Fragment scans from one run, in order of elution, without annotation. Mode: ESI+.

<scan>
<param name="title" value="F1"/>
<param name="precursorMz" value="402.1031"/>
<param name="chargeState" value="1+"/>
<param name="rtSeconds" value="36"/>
<m_z>77.9363 104.0171 154.0498 178.9912 180.0651 210.0762 228.0869 262.7564 330.1158 358.1645 384.0882 402.1029</m_z>
<rel_int>49 59 716 46 60 80 999 48 61 44 60 595</rel_int>
</scan>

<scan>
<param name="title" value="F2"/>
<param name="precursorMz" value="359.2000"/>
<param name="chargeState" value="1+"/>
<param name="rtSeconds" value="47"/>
<m_z>80.8986 140.0704 162.0546 176.9933 177.0884 199.1802 207.0988 238.2084 239.1027 331.9083 345.9934</m_z>
<rel_int>32 379 34 28 999 35 340 31 123 29 34</rel_int>
</scan>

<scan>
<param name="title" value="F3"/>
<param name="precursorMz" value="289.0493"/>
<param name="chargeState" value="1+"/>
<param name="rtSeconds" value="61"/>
<m_z>125.8578 174.0229 192.0331 215.0486 217.0654 233.0608 235.0745 243.0440 261.0545 279.0648</m_z>
<rel_int>24 36 136 78 196 28 87 86 999 312</rel_int>
</scan>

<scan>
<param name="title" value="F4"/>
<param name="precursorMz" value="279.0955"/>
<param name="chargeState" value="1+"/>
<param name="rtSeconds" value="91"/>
<m_z>80.9482 87.0442 101.9200 140.8176 149.0233 166.0496 193.0601 219.0564 256.2743 279.0951</m_z>
<rel_int>40 365 27 30 516 191 168 139 32 999</rel_int>
</scan>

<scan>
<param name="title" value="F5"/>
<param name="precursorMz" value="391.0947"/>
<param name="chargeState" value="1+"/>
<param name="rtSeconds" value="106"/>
<m_z>145.0284 149.0232 166.0498 177.0544 177.0884 194.0448 197.0429 199.0371 207.0990 212.0555 215.0531 283.1513 391.0995</m_z>
<rel_int>53 246 173 144 306 999 21 80 216 233 51 93 155</rel_int>
</scan>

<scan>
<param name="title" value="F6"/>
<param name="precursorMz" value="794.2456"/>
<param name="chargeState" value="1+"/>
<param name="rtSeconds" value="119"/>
<m_z>137.0470 153.0543 166.0497 181.0368 194.0446 196.0602 212.0552 224.0553 242.0656 447.3464</m_z>
<rel_int>30 46 157 105 170 590 107 999 514 23</rel_int>
</scan>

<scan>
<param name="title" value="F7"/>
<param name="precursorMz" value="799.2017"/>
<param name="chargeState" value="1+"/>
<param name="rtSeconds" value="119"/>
<m_z>169.0469 185.0420 191.0551 203.0524 218.0422 231.0474 246.0368 396.0899 409.0984 426.1005</m_z>
<rel_int>23 703 120 143 28 438 25 144 32 999</rel_int>
</scan>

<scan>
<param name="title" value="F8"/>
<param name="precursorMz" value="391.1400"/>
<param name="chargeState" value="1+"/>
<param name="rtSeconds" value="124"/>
<m_z>110.0599 112.0754 122.0594 123.0438 138.0547 149.0234 166.0498 177.0882 194.0447 207.0988 212.0552 271.1660 283.1519</m_z>
<rel_int>66 40 32 36 55 148 905 154 999 114 239 26 31</rel_int>
</scan>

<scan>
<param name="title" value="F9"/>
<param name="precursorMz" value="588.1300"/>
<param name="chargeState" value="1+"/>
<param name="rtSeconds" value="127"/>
<m_z>157.0262 172.0128 173.0204 185.0217 201.0155 217.0110 218.0188 219.0167 237.0269 261.0361 275.0524 303.0462 319.0770 335.0742 347.0733 363.0682 364.0763 557.1143</m_z>
<rel_int>266 86 155 69 180 525 232 75 68 218 102 276 197 96 322 69 226 999</rel_int>
</scan>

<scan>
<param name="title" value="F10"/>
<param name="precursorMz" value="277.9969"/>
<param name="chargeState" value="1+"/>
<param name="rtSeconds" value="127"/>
<m_z>84.9597 102.9702 120.9807 240.0179 258.0281 277.9963</m_z>
<rel_int>999 204 70 37 24 58</rel_int>
</scan>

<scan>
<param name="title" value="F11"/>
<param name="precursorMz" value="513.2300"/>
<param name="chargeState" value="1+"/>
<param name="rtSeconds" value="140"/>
<m_z>161.9941 227.1252 359.2017 389.2142 431.2612 513.2325</m_z>
<rel_int>43 230 64 580 723 999</rel_int>
</scan>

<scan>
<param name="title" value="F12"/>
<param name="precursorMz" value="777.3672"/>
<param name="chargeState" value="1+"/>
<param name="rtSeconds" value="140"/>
<m_z>95.0492 122.0601 123.0439 138.0549 166.0499 167.0534 168.0549 194.0447 195.0485 196.0498 226.0710 227.0742 447.3466</m_z>
<rel_int>32 31 47 30 999 359 108 228 86 31 66 30 37</rel_int>
</scan>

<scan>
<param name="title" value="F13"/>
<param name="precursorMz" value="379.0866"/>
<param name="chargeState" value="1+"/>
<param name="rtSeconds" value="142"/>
<m_z>83.0102 95.0101 96.0182 97.0261 98.0335 111.0418 113.0210 114.0286 125.0209 127.0365 128.0444 141.0521 157.0474 158.0547 169.0470 186.0498 216.0276 379.0884</m_z>
<rel_int>106 506 445 746 92 132 516 292 519 280 237 759 584 91 999 108 95 310</rel_int>
</scan>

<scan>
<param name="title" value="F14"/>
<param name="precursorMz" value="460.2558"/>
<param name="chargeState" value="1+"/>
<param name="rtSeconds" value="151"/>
<m_z>102.0914 123.1167 299.7595 460.2532</m_z>
<rel_int>999 100 51 274</rel_int>
</scan>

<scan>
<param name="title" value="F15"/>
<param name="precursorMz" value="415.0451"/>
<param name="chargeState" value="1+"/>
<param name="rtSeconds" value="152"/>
<m_z>84.9598 102.9701 194.1098 240.0182 261.7370 268.0125 286.0239 306.7770 313.3645 409.8447</m_z>
<rel_int>999 244 38 79 40 928 316 39 41 37</rel_int>
</scan>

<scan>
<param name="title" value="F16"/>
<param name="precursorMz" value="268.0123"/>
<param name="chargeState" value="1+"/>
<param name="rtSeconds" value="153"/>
<m_z>81.8856 84.9598 87.0443 101.0596 102.9701 131.0409 136.0841 149.0065 172.0965 186.1120 268.0121</m_z>
<rel_int>51 999 95 139 139 59 54 60 210 341 321</rel_int>
</scan>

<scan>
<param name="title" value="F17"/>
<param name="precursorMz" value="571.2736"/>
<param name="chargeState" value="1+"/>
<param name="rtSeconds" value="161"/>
<m_z>83.0492 93.9851 149.0411 227.1254 285.1686 315.0272 447.2574 489.3040 571.2763</m_z>
<rel_int>105 58 64 285 73 59 339 885 999</rel_int>
</scan>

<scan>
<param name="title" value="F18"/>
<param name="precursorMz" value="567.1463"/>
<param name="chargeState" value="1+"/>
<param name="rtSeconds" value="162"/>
<m_z>84.0811 95.0489 110.0600 122.0598 138.0549 166.0498 194.0447 284.2206 362.1857 439.8365 470.8977</m_z>
<rel_int>23 24 125 23 360 999 227 23 22 23 23</rel_int>
</scan>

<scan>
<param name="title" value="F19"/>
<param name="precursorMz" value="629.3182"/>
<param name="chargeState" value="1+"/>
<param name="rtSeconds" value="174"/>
<m_z>211.1315 227.1255 285.1655 335.7898 343.2100 447.2576 489.2994 498.7273 505.2989 547.3438 629.3182</m_z>
<rel_int>36 143 212 33 179 38 49 32 315 825 999</rel_int>
</scan>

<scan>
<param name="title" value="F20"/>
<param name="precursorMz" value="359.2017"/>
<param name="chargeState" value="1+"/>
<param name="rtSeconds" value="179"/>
<m_z>121.0651 145.0287 171.1027 177.0546 177.0882 207.0990 314.1385</m_z>
<rel_int>38 50 34 439 999 332 240</rel_int>
</scan>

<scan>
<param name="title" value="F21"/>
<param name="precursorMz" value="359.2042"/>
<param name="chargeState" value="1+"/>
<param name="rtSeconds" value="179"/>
<m_z>112.9264 145.0286 177.0551 177.0884 177.9987 207.0988 253.1388 314.1378 359.2065</m_z>
<rel_int>30 47 147 999 30 412 53 121 44</rel_int>
</scan>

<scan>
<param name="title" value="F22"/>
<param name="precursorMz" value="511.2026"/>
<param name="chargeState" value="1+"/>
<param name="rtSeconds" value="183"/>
<m_z>89.9366 121.0644 122.0681 177.0549 178.0581 201.0548 202.0580 251.9100 313.1266 375.7292 511.2014</m_z>
<rel_int>19 34 20 203 111 45 44 21 23 23 999</rel_int>
</scan>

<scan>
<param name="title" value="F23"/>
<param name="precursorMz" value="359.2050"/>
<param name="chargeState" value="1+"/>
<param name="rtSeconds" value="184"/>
<m_z>177.0884 207.0993 343.6963</m_z>
<rel_int>999 370 38</rel_int>
</scan>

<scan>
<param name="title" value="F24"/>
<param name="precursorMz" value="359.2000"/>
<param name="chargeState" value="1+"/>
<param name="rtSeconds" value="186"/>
<m_z>121.0647 145.0284 177.0546 177.0882 207.0987 314.1380</m_z>
<rel_int>139 164 999 304 93 563</rel_int>
</scan>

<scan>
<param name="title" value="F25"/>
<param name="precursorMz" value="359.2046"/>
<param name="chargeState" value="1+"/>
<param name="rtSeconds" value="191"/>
<m_z>96.9700 152.0794 177.0884 207.0993 283.1509</m_z>
<rel_int>36 35 999 325 38</rel_int>
</scan>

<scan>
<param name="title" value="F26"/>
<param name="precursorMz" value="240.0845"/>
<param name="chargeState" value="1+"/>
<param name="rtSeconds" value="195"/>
<m_z>87.0441 158.0812 172.0971 208.1329 240.0851</m_z>
<rel_int>709 318 999 56 131</rel_int>
</scan>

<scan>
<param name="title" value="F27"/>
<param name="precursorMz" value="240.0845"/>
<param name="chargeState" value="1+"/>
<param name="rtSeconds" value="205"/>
<m_z>87.0442 158.0816 172.0970 208.1337 240.0850</m_z>
<rel_int>659 296 999 48 225</rel_int>
</scan>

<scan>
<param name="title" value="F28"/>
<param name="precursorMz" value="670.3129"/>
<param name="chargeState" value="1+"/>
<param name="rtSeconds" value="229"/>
<m_z>121.0647 138.0913 201.0546 233.0594 265.0857 279.1010 292.0728 293.0808 297.1111 307.0957 323.0919 325.1069 351.0863 462.1914</m_z>
<rel_int>130 25 77 47 89 24 58 205 21 377 42 999 413 578</rel_int>
</scan>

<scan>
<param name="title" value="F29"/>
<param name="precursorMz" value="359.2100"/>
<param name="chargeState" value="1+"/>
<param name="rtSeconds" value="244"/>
<m_z>100.9472 108.1232 124.9703 162.9604 172.8113 177.0883 191.0079 207.0994 283.1499</m_z>
<rel_int>24 26 26 27 30 999 35 295 34</rel_int>
</scan>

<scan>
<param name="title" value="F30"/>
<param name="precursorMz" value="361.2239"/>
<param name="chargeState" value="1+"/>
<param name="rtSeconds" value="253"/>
<m_z>85.8655 91.9234 129.0183 147.0534 185.0806 189.8217</m_z>
<rel_int>22 28 999 23 474 28</rel_int>
</scan>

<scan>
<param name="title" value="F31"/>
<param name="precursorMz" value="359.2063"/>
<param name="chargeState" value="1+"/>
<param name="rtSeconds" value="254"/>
<m_z>162.1276 177.0882 197.7889 207.0992 282.1693</m_z>
<rel_int>521 999 30 332 135</rel_int>
</scan>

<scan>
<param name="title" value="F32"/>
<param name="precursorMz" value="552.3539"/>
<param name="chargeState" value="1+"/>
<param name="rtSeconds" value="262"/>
<m_z>123.1168 213.9831 233.2829 246.1584 298.1992 338.2328 353.7622 358.4304 364.2516 372.3392 552.3511</m_z>
<rel_int>190 40 43 36 61 999 39 38 45 38 368</rel_int>
</scan>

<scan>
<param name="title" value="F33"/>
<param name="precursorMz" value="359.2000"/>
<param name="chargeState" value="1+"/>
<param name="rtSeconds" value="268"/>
<m_z>177.0885 207.0987</m_z>
<rel_int>999 221</rel_int>
</scan>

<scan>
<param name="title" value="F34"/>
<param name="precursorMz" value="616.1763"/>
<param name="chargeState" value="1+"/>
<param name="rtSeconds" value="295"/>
<m_z>498.1494 557.0851 557.1646 616.1765</m_z>
<rel_int>108 30 515 999</rel_int>
</scan>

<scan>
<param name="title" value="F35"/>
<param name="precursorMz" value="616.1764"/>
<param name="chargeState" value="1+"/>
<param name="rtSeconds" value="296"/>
<m_z>469.2563 498.1484 557.1633 616.1767</m_z>
<rel_int>25 102 496 999</rel_int>
</scan>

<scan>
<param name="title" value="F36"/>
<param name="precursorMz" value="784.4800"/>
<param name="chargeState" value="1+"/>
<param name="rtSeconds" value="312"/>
<m_z>113.0832 124.9373 167.9796 185.9903 191.9649 325.2119 358.7381 405.7342 439.2233 461.2058 466.0200 469.3414 504.2480 644.2631 784.4880</m_z>
<rel_int>75 245 497 99 57 272 54 66 262 125 53 55 99 61 999</rel_int>
</scan>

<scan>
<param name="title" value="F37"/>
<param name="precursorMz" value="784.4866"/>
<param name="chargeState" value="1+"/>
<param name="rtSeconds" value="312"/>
<m_z>75.8943 124.9374 167.9798 185.9898 219.7841 269.2367 325.2104 439.2207 461.1994 494.4745 504.2457 784.4882</m_z>
<rel_int>41 96 257 70 46 43 78 100 56 50 84 999</rel_int>
</scan>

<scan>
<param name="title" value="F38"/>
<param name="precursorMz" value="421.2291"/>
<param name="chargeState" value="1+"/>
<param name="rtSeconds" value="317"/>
<m_z>80.9479 90.9764 95.0855 146.9816 155.0100 177.0886 203.0437 207.0982 216.9222 221.0554 253.0156 270.2148 277.7134 283.1512 321.1432</m_z>
<rel_int>237 275 57 999 213 388 90 250 102 392 62 67 60 127 992</rel_int>
</scan>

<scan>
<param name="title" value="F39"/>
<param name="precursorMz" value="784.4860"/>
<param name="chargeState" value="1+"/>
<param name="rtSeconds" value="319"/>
<m_z>96.9594 124.9374 167.9800 185.9897 325.2109 439.2230 461.2038 504.2448 597.4278 635.8525 686.9137 723.0425 784.4863</m_z>
<rel_int>28 198 395 64 140 190 146 113 36 37 36 37 999</rel_int>
</scan>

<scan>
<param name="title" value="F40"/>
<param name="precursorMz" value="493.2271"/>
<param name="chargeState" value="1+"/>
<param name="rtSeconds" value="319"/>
<m_z>79.9335 109.1010 124.9372 156.9641 181.1313 212.9893 325.2098 461.2031 493.2269</m_z>
<rel_int>21 35 152 411 25 46 25 274 999</rel_int>
</scan>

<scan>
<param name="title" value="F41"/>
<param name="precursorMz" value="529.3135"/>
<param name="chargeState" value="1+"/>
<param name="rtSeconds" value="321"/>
<m_z>89.0597 117.0337 117.0914 133.0856 145.0284 177.0546 210.1133 270.1353 347.1636 526.0571</m_z>
<rel_int>124 25 22 65 229 999 91 33 26 27</rel_int>
</scan>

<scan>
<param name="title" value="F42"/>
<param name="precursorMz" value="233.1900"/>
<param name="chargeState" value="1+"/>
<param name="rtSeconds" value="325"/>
<m_z>87.0441 88.0475 91.9305 124.0871 126.8410 145.1604 153.8051 172.0967 173.1016 217.1590 233.1902</m_z>
<rel_int>310 171 21 41 17 19 17 18 174 133 999</rel_int>
</scan>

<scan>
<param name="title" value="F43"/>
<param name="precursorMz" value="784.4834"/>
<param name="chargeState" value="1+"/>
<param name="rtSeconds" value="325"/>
<m_z>95.0853 103.0431 124.9375 167.9797 176.9925 185.9905 206.2485 233.8612 325.2109 427.4758 439.2234 451.3845 461.2037 504.2451 667.6348 741.4470 784.4868</m_z>
<rel_int>14 14 166 299 31 111 16 14 143 18 181 15 121 154 17 18 999</rel_int>
</scan>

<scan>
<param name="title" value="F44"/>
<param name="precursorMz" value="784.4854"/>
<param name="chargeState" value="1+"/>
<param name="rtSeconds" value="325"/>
<m_z>124.9373 162.1119 167.9798 176.9920 185.9902 226.0223 325.2118 328.0813 363.8584 387.2915 427.4700 439.2208 461.2039 504.2456 776.3065 784.4866</m_z>
<rel_int>155 17 386 71 114 35 139 19 18 21 22 239 137 155 19 999</rel_int>
</scan>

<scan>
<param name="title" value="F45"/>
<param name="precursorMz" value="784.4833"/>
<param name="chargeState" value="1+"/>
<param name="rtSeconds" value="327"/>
<m_z>95.0855 124.9375 142.9468 167.9797 176.9920 185.9897 226.0215 325.2107 439.2218 461.2043 504.2462 741.4411 784.4860</m_z>
<rel_int>15 153 17 293 51 96 25 153 179 124 139 29 999</rel_int>
</scan>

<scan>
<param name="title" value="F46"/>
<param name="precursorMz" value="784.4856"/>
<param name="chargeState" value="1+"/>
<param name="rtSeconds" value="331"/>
<m_z>80.9643 124.9374 142.9479 167.9798 176.9923 185.9903 226.0216 325.2110 346.1617 395.2472 439.2222 461.2050 504.2458 741.4472 784.4872</m_z>
<rel_int>12 166 15 413 62 158 22 205 19 16 229 148 131 26 999</rel_int>
</scan>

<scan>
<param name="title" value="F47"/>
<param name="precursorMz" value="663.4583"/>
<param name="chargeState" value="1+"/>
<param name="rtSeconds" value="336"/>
<m_z>327.0789 383.1404 439.2042 495.2659 551.3282 591.9968 607.3920 663.4536</m_z>
<rel_int>207 389 625 999 623 22 406 105</rel_int>
</scan>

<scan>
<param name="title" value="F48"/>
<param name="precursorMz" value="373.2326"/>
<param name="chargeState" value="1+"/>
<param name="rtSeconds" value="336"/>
<m_z>81.0702 90.9767 109.1009 310.2823 327.2270 373.2297</m_z>
<rel_int>21 459 22 99 999 313</rel_int>
</scan>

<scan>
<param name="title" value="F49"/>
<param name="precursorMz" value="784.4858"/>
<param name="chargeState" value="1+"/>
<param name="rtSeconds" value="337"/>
<m_z>86.0195 124.9374 126.1255 167.9798 176.9922 185.9903 226.0197 238.9709 272.9534 325.2107 439.2207 461.2023 504.2462 534.1481 623.6135 741.4498 756.2147 784.4870</m_z>
<rel_int>17 191 16 342 67 83 19 19 18 171 186 146 169 23 24 25 20 999</rel_int>
</scan>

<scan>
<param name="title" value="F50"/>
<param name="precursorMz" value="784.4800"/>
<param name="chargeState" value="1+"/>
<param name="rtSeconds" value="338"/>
<m_z>124.9375 167.9799 176.9918 185.9904 262.2509 324.8634 325.2109 387.3554 402.7045 439.2225 461.2055 504.2437 784.4884</m_z>
<rel_int>161 403 50 125 33 24 155 25 26 169 96 107 999</rel_int>
</scan>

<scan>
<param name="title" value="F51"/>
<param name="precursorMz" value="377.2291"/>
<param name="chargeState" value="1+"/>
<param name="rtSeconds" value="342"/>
<m_z>100.0757 156.1384</m_z>
<rel_int>139 999</rel_int>
</scan>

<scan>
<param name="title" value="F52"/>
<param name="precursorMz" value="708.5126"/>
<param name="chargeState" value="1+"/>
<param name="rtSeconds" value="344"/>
<m_z>90.9349 98.9597 122.0677 170.0665 317.2220 345.2178 383.1421 389.2082 402.9958 439.2032 495.2651 551.3279 607.3912 663.4545</m_z>
<rel_int>55 50 50 57 96 73 362 79 55 561 999 598 689 417</rel_int>
</scan>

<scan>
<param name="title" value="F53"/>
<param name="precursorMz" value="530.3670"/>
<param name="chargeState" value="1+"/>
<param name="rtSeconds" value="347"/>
<m_z>121.0649 137.0599 147.0445 165.0549 171.2115 175.0390 183.0652 185.0813 186.0847 193.0500 211.0604 267.1227 285.1332 307.9897</m_z>
<rel_int>52 90 36 129 21 31 44 37 21 385 999 296 43 23</rel_int>
</scan>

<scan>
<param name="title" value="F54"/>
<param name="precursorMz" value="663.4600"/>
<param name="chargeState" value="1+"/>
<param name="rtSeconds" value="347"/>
<m_z>105.0920 327.0802 383.1393 439.2036 482.4283 495.2660 551.3298 607.3925</m_z>
<rel_int>33 301 505 619 42 999 714 487</rel_int>
</scan>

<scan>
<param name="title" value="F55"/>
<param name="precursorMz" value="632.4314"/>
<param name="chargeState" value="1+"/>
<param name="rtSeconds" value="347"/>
<m_z>144.0652 193.0857 211.0967 244.1332 253.1072 271.1179 308.1503 442.9376 460.2661 572.3936</m_z>
<rel_int>29 111 999 21 30 142 23 21 28 58</rel_int>
</scan>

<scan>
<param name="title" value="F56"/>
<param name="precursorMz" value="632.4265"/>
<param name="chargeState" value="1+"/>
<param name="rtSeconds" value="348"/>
<m_z>93.0705 147.0797 166.9833 193.0860 209.0812 211.0968 216.1375 253.1060 266.1384 271.1171 293.1714 460.2653 529.5848 572.3889</m_z>
<rel_int>40 34 31 174 31 999 34 41 57 70 156 43 34 54</rel_int>
</scan>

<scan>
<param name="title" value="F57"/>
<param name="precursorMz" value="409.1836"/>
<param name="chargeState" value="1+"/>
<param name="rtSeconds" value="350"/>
<m_z>89.0419 116.0529 172.1155 204.0877 391.3592</m_z>
<rel_int>39 781 999 217 31</rel_int>
</scan>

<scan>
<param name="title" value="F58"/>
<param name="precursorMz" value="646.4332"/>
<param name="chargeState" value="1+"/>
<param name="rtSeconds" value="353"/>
<m_z>89.9862 93.9408 111.0308 138.8932 174.1269 216.1367 280.1530 381.8037 457.0646 508.3841 526.3871 586.1339 586.4082 646.4286</m_z>
<rel_int>56 53 66 70 62 82 110 86 71 64 65 67 101 999</rel_int>
</scan>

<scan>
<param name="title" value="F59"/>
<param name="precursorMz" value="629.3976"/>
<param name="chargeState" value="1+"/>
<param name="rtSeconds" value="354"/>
<m_z>96.1328 102.9962 274.9406 284.1487 285.1500 296.1815 334.0039 396.2750 397.2790 569.4232 629.4032</m_z>
<rel_int>55 41 49 285 167 56 54 72 58 250 999</rel_int>
</scan>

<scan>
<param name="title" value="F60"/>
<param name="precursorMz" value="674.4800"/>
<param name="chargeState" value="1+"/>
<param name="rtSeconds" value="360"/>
<m_z>90.9065 95.1142 131.9037 175.0746 193.0859 211.0966 221.0810 239.0915 257.1014 313.1641 318.6993 335.2177 574.3929</m_z>
<rel_int>31 31 32 47 225 74 215 999 442 146 33 75 44</rel_int>
</scan>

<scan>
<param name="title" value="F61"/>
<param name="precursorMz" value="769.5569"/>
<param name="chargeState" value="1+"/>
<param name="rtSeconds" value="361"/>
<m_z>107.0491 214.1589 242.1539 243.1372 244.1707 260.1648 261.1483 270.1489 279.1589 288.1588 289.1440 298.1427 306.1697 316.1539 334.1648 352.1758 390.2301 408.2389</m_z>
<rel_int>30 42 253 120 34 216 77 258 43 374 32 41 322 227 979 999 33 327</rel_int>
</scan>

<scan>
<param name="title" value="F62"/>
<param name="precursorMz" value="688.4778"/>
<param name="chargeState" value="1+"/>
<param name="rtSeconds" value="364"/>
<m_z>126.8609 161.1660 179.1097 216.1390 244.1328 253.1064 262.1461 290.1385 305.1711 308.1488 313.1300 404.2065 433.8770 516.3296 561.1277 576.3517 628.4540 688.4769</m_z>
<rel_int>17 15 16 39 82 81 24 36 19 92 21 27 19 126 22 76 167 999</rel_int>
</scan>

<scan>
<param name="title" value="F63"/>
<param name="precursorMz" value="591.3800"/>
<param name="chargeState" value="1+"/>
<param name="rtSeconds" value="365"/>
<m_z>165.0545 211.0603 357.3423 419.2403 479.2631 531.3640 591.3868</m_z>
<rel_int>40 163 39 79 63 184 999</rel_int>
</scan>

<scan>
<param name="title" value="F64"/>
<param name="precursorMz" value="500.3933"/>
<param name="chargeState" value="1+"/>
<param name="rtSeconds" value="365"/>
<m_z>125.0232 167.0339 185.0442 223.0964 241.1065 259.1175 447.3507</m_z>
<rel_int>235 999 168 23 93 28 23</rel_int>
</scan>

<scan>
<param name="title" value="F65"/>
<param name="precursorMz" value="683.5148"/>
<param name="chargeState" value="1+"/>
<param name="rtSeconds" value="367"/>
<m_z>216.1379 218.1537 234.1486 244.1326 262.1431 272.1273 280.1540 290.1382 308.1487 326.1610 339.0584 347.2201 364.2123 447.3434 511.9997 519.3647 589.8042 639.4263</m_z>
<rel_int>104 111 55 55 175 47 120 154 999 38 31 183 40 31 31 147 31 115</rel_int>
</scan>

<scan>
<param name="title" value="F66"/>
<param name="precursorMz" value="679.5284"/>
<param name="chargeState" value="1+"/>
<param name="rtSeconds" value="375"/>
<m_z>82.9802 93.8572 112.9104 123.1223 233.1284 251.1395 279.1334 297.1430 335.1966 337.2418 353.2068 391.2593 409.2708 465.3310 483.3434 521.3958 595.4698 679.5259</m_z>
<rel_int>44 45 48 53 81 265 679 91 106 51 78 999 283 217 67 450 78 237</rel_int>
</scan>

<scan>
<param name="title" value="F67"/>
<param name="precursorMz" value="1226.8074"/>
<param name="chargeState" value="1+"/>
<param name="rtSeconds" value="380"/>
<m_z>163.0393 203.1071 219.1021 219.1746 259.1690 259.1967 285.6969</m_z>
<rel_int>32 189 71 109 999 36 21</rel_int>
</scan>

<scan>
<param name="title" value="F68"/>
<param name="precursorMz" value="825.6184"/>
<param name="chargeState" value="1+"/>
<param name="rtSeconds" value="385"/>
<m_z>117.8733 204.0437 242.1532 260.1641 270.1487 288.1588 306.1708 316.1545 334.1649 352.1757 727.2692</m_z>
<rel_int>44 42 82 279 68 468 227 179 999 714 51</rel_int>
</scan>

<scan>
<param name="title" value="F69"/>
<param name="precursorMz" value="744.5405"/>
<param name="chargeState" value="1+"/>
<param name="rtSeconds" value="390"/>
<m_z>244.1334 253.1076 256.0843 308.1502 460.2632 511.2103 572.3875 684.5164 744.5389</m_z>
<rel_int>49 127 38 57 57 32 51 136 999</rel_int>
</scan>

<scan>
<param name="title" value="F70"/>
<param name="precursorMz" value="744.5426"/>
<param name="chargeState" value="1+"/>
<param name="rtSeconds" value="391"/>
<m_z>217.1230 244.1331 253.1070 305.1718 308.1500 460.2620 572.3920 632.4210 684.5143 732.2632 744.5389</m_z>
<rel_int>28 107 53 36 38 48 155 40 149 27 999</rel_int>
</scan>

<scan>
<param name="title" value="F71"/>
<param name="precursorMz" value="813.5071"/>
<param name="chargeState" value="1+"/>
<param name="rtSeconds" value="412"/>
<m_z>104.9923 110.1274 116.9923 119.0080 160.9820 279.0447 301.2104 325.2111 533.2705 557.2703 795.4979 813.5098</m_z>
<rel_int>93 20 29 20 50 86 42 50 144 256 36 999</rel_int>
</scan>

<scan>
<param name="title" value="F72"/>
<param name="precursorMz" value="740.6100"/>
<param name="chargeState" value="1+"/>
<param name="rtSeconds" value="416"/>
<m_z>78.8805 87.0672 149.0595 177.0545 195.0471 195.0647 221.0441 239.0546 257.0661 536.3275 550.5219</m_z>
<rel_int>42 48 551 114 54 66 252 999 387 55 56</rel_int>
</scan>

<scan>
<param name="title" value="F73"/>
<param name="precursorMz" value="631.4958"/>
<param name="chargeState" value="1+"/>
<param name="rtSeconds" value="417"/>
<m_z>306.1249 362.1869 418.2495 474.3132 530.3755 586.4386 631.4936</m_z>
<rel_int>76 174 408 999 492 554 78</rel_int>
</scan>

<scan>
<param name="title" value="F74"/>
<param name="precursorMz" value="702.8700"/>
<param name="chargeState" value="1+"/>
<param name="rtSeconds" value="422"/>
<m_z>90.9766 158.9641 211.9907 226.9516 248.0817 249.9200 287.2700 343.0264 362.9270 634.1315</m_z>
<rel_int>318 482 21 999 22 24 26 23 220 25</rel_int>
</scan>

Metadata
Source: Zea mays
MS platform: Q-Exactive
Preparation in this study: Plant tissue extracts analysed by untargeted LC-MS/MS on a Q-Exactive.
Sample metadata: time: time point T1; material: root; treatment: uninoculated control
Data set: Corn Time Laps II
